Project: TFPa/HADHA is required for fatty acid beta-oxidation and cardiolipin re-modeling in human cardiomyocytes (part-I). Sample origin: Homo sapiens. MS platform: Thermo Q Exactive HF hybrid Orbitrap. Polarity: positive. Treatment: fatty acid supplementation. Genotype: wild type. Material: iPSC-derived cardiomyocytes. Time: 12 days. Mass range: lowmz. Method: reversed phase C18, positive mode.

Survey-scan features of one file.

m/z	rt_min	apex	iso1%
490.4251	3.41	1.0e6	34
637.9692	3.41	4.5e5	-
135.0837	3.41	3.8e5	-
190.0498	3.41	2.4e5	-
350.3416	3.41	2.0e5	-
429.2400	3.41	2.3e6	24
798.5878	3.41	1.1e6	45
121.0284	3.41	8.0e5	-
471.2249	3.41	6.1e5	33
261.1483	3.41	5.9e5	-
449.3367	3.41	2.3e5	-
381.9943	3.41	2.2e5	-
400.9167	3.41	2.1e5	-
503.4569	3.42	2.4e6	33
167.0338	3.42	1.5e6	-
691.4182	3.42	1.4e6	39
450.3575	3.42	1.2e6	32
209.0808	3.42	1.1e6	18
454.2926	3.42	9.9e5	27
191.0702	3.42	9.4e5	7
615.4552	3.42	7.3e5	83
505.4727	3.42	5.1e5	42
422.3260	3.42	4.2e5	-
481.2537	3.42	3.1e5	-
819.5158	3.42	2.5e5	-
593.4417	3.43	7.6e5	49
213.1604	3.43	2.3e5	-
450.3324	3.43	1.8e5	-
312.3260	3.44	2.3e5	-
371.3154	3.44	1.2e6	23
156.1131	3.44	8.9e5	-
571.4289	3.44	8.7e5	69
388.3422	3.44	3.6e5	-
125.1073	3.44	3.1e5	-
350.3415	3.45	2.7e5	29
416.3733	3.45	2.1e5	-
636.4599	3.46	1.9e6	43
368.4250	3.46	1.2e6	28
568.1917	3.46	8.3e5	49
549.4160	3.46	6.5e5	76
425.4461	3.46	3.5e5	-
360.3235	3.46	2.5e5	-
214.1053	3.47	2.5e5	-
658.4417	3.47	2.0e5	-
527.4028	3.47	5.4e5	54
515.4570	3.47	1.8e5	41
395.3133	3.48	3.6e5	-
458.4203	3.48	2.5e5	34
505.3896	3.49	3.2e5	71
510.4516	3.49	2.3e5	-
758.5327	3.50	2.9e5	46
532.4916	3.50	1.9e5	-
388.3937	3.50	2.4e5	-
483.3764	3.50	2.1e5	74
579.2924	3.50	1.9e5	-
236.0732	3.51	6.6e5	15
138.0913	3.51	2.1e5	-
409.3786	3.52	4.6e5	-
214.1087	3.52	2.0e5	-
303.1466	3.52	1.9e5	-
214.0738	3.53	3.3e5	-
323.1964	3.53	3.0e5	-
365.3023	3.53	1.8e5	-
461.3628	3.54	5.2e5	24
548.4671	3.54	1.9e5	-
317.1148	3.54	3.1e5	-
364.3573	3.55	1.4e6	23
216.9227	3.55	3.8e5	-
228.1048	3.55	3.3e5	-
225.2092	3.56	3.0e5	-
505.4727	3.56	2.7e5	31
367.3182	3.57	1.1e6	20
211.1935	3.57	3.3e5	-
571.3966	3.57	2.9e5	28
473.3181	3.57	1.9e5	-
156.1131	3.58	9.7e5	-
684.4965	3.60	2.3e6	48
810.5275	3.60	2.4e5	43
131.1623	3.60	1.5e6	-
477.3919	3.60	2.2e5	-
706.4786	3.61	4.6e5	41
334.3078	3.61	3.8e5	-
455.4094	3.62	3.7e5	39
206.8938	3.62	1.8e5	-
519.4884	3.63	1.2e6	31
236.1675	3.63	1.1e6	15
188.0547	3.63	4.4e5	-
381.2978	3.63	3.8e5	13
371.2401	3.63	3.6e5	-
550.3923	3.63	3.2e5	40
786.5278	3.63	2.8e5	20
791.4825	3.63	2.4e5	-
649.6604	3.63	2.1e5	-
813.4654	3.63	1.9e5	-
279.1756	3.63	1.9e5	-
140.0681	3.63	3.1e5	-
164.9299	3.63	2.1e5	-
382.3791	3.64	1.2e6	22
476.3287	3.64	8.6e5	29
546.4069	3.64	6.1e5	40
